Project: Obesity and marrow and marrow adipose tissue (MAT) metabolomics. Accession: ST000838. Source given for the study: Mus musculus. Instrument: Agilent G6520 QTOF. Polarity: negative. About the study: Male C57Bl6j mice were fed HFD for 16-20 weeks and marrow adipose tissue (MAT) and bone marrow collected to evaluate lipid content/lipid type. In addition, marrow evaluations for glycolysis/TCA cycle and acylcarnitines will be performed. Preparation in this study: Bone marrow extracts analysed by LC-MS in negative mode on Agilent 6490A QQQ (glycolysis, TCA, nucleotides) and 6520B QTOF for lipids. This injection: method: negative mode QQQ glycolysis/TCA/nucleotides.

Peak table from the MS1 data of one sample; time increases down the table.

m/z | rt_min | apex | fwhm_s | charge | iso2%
356.999 | 26.25 | 7.7e2 | 43 | - | -
444.869 | 26.26 | 7.8e2 | 41 | - | -
233.061 | 26.28 | 1.1e3 | 7 | - | -
505.283 | 26.28 | 7.9e2 | 8 | - | -
500.842 | 26.28 | 7.7e2 | 61 | - | -
94.982 | 26.28 | 7.6e2 | 17 | - | -
462.272 | 26.30 | 9.5e2 | 22 | - | -
193.055 | 26.30 | 7.9e2 | 20 | - | -
209.067 | 26.33 | 1.0e3 | 34 | - | -
119.017 | 26.35 | 1.1e3 | 8 | - | -
191.026 | 26.35 | 7.9e2 | 7 | - | -
177.043 | 26.36 | 9.0e2 | 40 | - | -
513.304 | 26.36 | 8.6e2 | 13 | - | -
230.919 | 26.36 | 8.4e2 | 22 | - | -
439.880 | 26.36 | 7.9e2 | 41 | - | -
449.289 | 26.38 | 8.2e2 | 28 | - | -
505.288 | 26.40 | 7.7e2 | 6 | - | -
331.922 | 26.41 | 1.3e3 | 159 | - | -
177.042 | 26.45 | 9.7e2 | 21 | - | -
380.909 | 26.48 | 1.0e3 | 148 | - | -
329.927 | 26.51 | 1.2e3 | 254 | - | -
211.932 | 26.53 | 1.2e3 | 16 | - | -
230.916 | 26.55 | 8.6e2 | 12 | - | -
527.282 | 26.55 | 7.7e2 | 10 | - | -
470.261 | 26.60 | 1.5e3 | 35 | - | -
516.290 | 26.60 | 7.9e2 | 7 | - | -
309.106 | 26.61 | 9.1e2 | 37 | - | -
194.941 | 26.61 | 7.6e2 | 23 | - | -
214.917 | 26.63 | 9.3e2 | 72 | - | -
180.991 | 26.63 | 8.3e2 | 68 | - | -
316.064 | 26.66 | 7.9e2 | 21 | - | -
434.299 | 26.68 | 1.4e3 | 16 | - | -
119.019 | 26.69 | 1.7e3 | 20 | - | -
637.349 | 26.69 | 9.6e2 | 13 | - | -
516.294 | 26.69 | 8.9e2 | 7 | - | -
546.317 | 26.71 | 7.6e2 | 10 | 1 | -
285.050 | 26.73 | 9.3e2 | 67 | - | -
420.229 | 26.73 | 7.6e2 | 13 | - | -
474.265 | 26.74 | 1.1e3 | 5 | - | -
358.161 | 26.74 | 1.0e3 | 56 | - | -
388.975 | 26.76 | 9.9e2 | 17 | - | -
276.051 | 26.76 | 8.3e2 | 9 | - | -
475.296 | 26.78 | 1.2e3 | 18 | - | -
419.282 | 26.78 | 9.0e2 | 7 | - | -
643.358 | 26.78 | 7.7e2 | 13 | 1 | -
367.889 | 26.78 | 7.6e2 | 84 | - | -
174.061 | 26.79 | 1.1e3 | 35 | - | -
270.902 | 26.79 | 7.8e2 | 8 | - | -
196.997 | 26.81 | 8.4e2 | 117 | - | -
221.846 | 26.81 | 7.6e2 | 11 | - | -
765.350 | 26.81 | 7.6e2 | 15 | - | -
365.893 | 26.83 | 1.6e3 | 209 | - | -
235.925 | 26.83 | 8.3e2 | 108 | - | -
661.380 | 26.86 | 1.3e3 | 11 | - | -
664.346 | 26.86 | 8.7e2 | 10 | - | -
753.385 | 26.86 | 8.5e2 | 19 | - | -
435.288 | 26.88 | 1.7e3 | 67 | - | -
460.238 | 26.88 | 1.1e3 | 25 | - | -
681.355 | 26.89 | 1.1e3 | 83 | - | -
438.970 | 26.89 | 1.0e3 | 18 | - | -
423.279 | 26.89 | 9.6e2 | 34 | - | -
395.869 | 26.89 | 9.0e2 | 15 | - | -
465.267 | 26.89 | 8.2e2 | 30 | - | -
459.310 | 26.91 | 1.5e3 | 31 | - | -
475.289 | 26.91 | 1.4e3 | 10 | - | -
432.270 | 26.91 | 1.2e3 | 26 | - | -
753.382 | 26.91 | 1.0e3 | 85 | - | -
638.339 | 26.91 | 8.4e2 | 25 | - | -
516.297 | 26.93 | 1.2e3 | 6 | - | -
591.339 | 26.93 | 1.1e3 | 8 | - | -
491.276 | 26.94 | 1.8e3 | 19 | - | -
331.102 | 26.94 | 1.1e3 | 24 | - | -
544.306 | 26.94 | 1.1e3 | 30 | - | -
500.272 | 26.94 | 9.8e2 | 23 | - | -
348.877 | 26.94 | 9.0e2 | 6 | - | -
364.241 | 26.94 | 8.6e2 | 55 | - | -
360.148 | 26.94 | 7.7e2 | 30 | - | -
477.273 | 26.96 | 1.5e3 | 75 | - | -
458.225 | 26.96 | 1.0e3 | 9 | - | -
415.180 | 26.96 | 8.1e2 | 27 | - | -
607.365 | 26.96 | 7.9e2 | 25 | - | -
697.354 | 26.98 | 1.6e3 | 168 | - | -
699.363 | 26.98 | 1.4e3 | 90 | - | -
527.282 | 26.98 | 1.2e3 | 89 | - | -
518.292 | 26.98 | 1.0e3 | 14 | - | -
678.391 | 26.98 | 8.3e2 | 12 | - | -
365.229 | 26.98 | 7.9e2 | 18 | - | -
375.190 | 26.98 | 7.8e2 | 25 | - | -
334.143 | 26.99 | 8.4e2 | 16 | - | -
446.247 | 27.01 | 1.8e3 | 49 | - | -
663.350 | 27.01 | 1.6e3 | 128 | - | -
488.966 | 27.01 | 1.6e3 | 13 | - | -
476.331 | 27.01 | 1.3e3 | 11 | - | -
304.172 | 27.01 | 9.1e2 | 29 | - | -
502.271 | 27.03 | 1.7e3 | 42 | - | -
531.302 | 27.03 | 1.5e3 | 43 | - | -
275.109 | 27.03 | 9.8e2 | 61 | - | -
344.987 | 27.03 | 9.6e2 | 54 | - | -
672.340 | 27.03 | 7.9e2 | 91 | - | -
230.919 | 27.03 | 7.8e2 | 37 | - | -
532.316 | 27.04 | 1.6e3 | 43 | - | -
445.257 | 27.04 | 1.4e3 | 7 | - | -
661.374 | 27.04 | 1.3e3 | 70 | - | -
341.036 | 27.04 | 1.3e3 | 40 | - | -
591.331 | 27.04 | 1.1e3 | 16 | - | -
193.057 | 27.04 | 9.8e2 | 96 | - | -
291.103 | 27.04 | 8.6e2 | 21 | - | -
683.346 | 27.04 | 8.1e2 | 69 | - | -
673.352 | 27.06 | 1.7e3 | 36 | - | -
464.273 | 27.06 | 1.5e3 | 45 | - | -
420.235 | 27.06 | 1.0e3 | 9 | - | -
346.096 | 27.06 | 8.8e2 | 22 | - | -
431.190 | 27.06 | 8.2e2 | 16 | - | -
565.297 | 27.06 | 7.6e2 | 6 | - | -
727.365 | 27.08 | 1.5e3 | 86 | - | -
316.064 | 27.08 | 1.1e3 | 8 | - | -
174.061 | 27.08 | 1.1e3 | 92 | - | -
511.285 | 27.08 | 9.9e2 | 22 | - | -
420.228 | 27.08 | 9.3e2 | 9 | - | -
499.284 | 27.09 | 1.7e3 | 53 | - | -
408.285 | 27.09 | 1.7e3 | 70 | - | -
418.235 | 27.09 | 1.6e3 | 96 | - | -
514.291 | 27.09 | 1.4e3 | 45 | - | -
289.098 | 27.09 | 9.2e2 | 7 | - | -
643.361 | 27.09 | 8.3e2 | 9 | - | -
477.334 | 27.09 | 7.9e2 | 24 | - | -
591.339 | 27.11 | 1.3e3 | 9 | - | -
506.299 | 27.11 | 1.3e3 | 26 | - | -
665.336 | 27.11 | 1.1e3 | 21 | - | -
192.072 | 27.11 | 9.4e2 | 60 | - | -
390.132 | 27.13 | 1.2e3 | 138 | - | -
199.172 | 27.13 | 9.4e2 | 24 | - | -
195.034 | 27.13 | 8.8e2 | 10 | - | -
193.060 | 27.13 | 8.2e2 | 16 | - | -
671.340 | 27.14 | 1.8e3 | 128 | - | -
275.223 | 27.14 | 1.6e3 | 64 | - | -
480.975 | 27.14 | 1.5e3 | 22 | - | -
637.346 | 27.14 | 1.5e3 | 66 | - | -
546.319 | 27.14 | 1.2e3 | 29 | - | -
729.364 | 27.14 | 1.2e3 | 130 | 1 | -
545.295 | 27.14 | 1.1e3 | 37 | - | -
460.306 | 27.14 | 9.1e2 | 19 | - | -
297.826 | 27.16 | 1.8e3 | 97 | - | -
331.102 | 27.16 | 1.6e3 | 7 | - | -
326.025 | 27.16 | 1.3e3 | 33 | - | -
309.104 | 27.16 | 9.1e2 | 7 | - | -
358.158 | 27.16 | 8.6e2 | 11 | - | -
547.305 | 27.16 | 8.4e2 | 37 | - | -
558.322 | 27.16 | 8.2e2 | 61 | - | -
579.333 | 27.18 | 1.3e3 | 81 | 1 | -
460.243 | 27.18 | 1.2e3 | 8 | - | -
543.304 | 27.18 | 1.0e3 | 8 | - | -
401.205 | 27.18 | 9.0e2 | 52 | - | -
431.181 | 27.18 | 8.4e2 | 11 | - | -
592.333 | 27.18 | 7.6e2 | 46 | - | -
253.018 | 27.19 | 1.6e3 | 27 | - | -
581.365 | 27.19 | 1.4e3 | 44 | - | -
317.096 | 27.19 | 1.2e3 | 20 | - | -
546.313 | 27.19 | 1.0e3 | 7 | - | -
299.206 | 27.19 | 1.0e3 | 15 | - | -
419.278 | 27.19 | 1.0e3 | 10 | - | -
664.341 | 27.19 | 9.9e2 | 101 | - | -
544.306 | 27.21 | 1.2e3 | 27 | - | -
617.352 | 27.21 | 1.2e3 | 74 | - | -
506.303 | 27.21 | 1.1e3 | 23 | - | -
543.295 | 27.21 | 1.0e3 | 8 | - | -
607.377 | 27.21 | 8.5e2 | 8 | - | -
618.346 | 27.21 | 8.3e2 | 86 | - | -
471.270 | 27.21 | 8.3e2 | 6 | - | -
301.224 | 27.21 | 8.2e2 | 11 | - | -
728.367 | 27.21 | 7.9e2 | 66 | - | -
309.180 | 27.23 | 8.8e2 | 16 | - | -
299.823 | 27.24 | 1.3e3 | 77 | - | -
605.348 | 27.24 | 1.3e3 | 64 | - | -
459.301 | 27.26 | 1.3e3 | 11 | - | -
372.137 | 27.26 | 9.5e2 | 26 | - | -
420.234 | 27.26 | 8.4e2 | 8 | - | -
380.909 | 27.26 | 7.8e2 | 13 | - | -
450.309 | 27.27 | 9.3e2 | 30 | - | -
391.249 | 27.27 | 9.0e2 | 27 | - | -
303.234 | 27.29 | 1.1e3 | 15 | - | -
511.291 | 27.29 | 1.0e3 | 22 | - | -
465.275 | 27.29 | 9.9e2 | 8 | - | -
171.140 | 27.29 | 8.4e2 | 26 | - | -
313.912 | 27.31 | 1.6e3 | 321 | - | -
253.219 | 27.31 | 1.5e3 | 9 | - | -
221.845 | 27.31 | 9.6e2 | 72 | - | -
542.314 | 27.31 | 7.8e2 | 7 | - | -
518.293 | 27.32 | 1.0e3 | 19 | - | -
591.333 | 27.32 | 9.9e2 | 69 | - | -
479.270 | 27.32 | 9.1e2 | 15 | - | -
279.165 | 27.32 | 9.0e2 | 16 | - | -
157.125 | 27.36 | 8.2e2 | 26 | - | -
619.340 | 27.36 | 7.7e2 | 10 | - | -
491.275 | 27.37 | 1.6e3 | 84 | - | -
531.305 | 27.37 | 1.5e3 | 30 | - | -
288.072 | 27.37 | 9.8e2 | 9 | - | -
259.819 | 27.37 | 9.1e2 | 50 | - | -
765.348 | 27.37 | 8.3e2 | 20 | - | -
423.093 | 27.37 | 8.1e2 | 31 | - | -
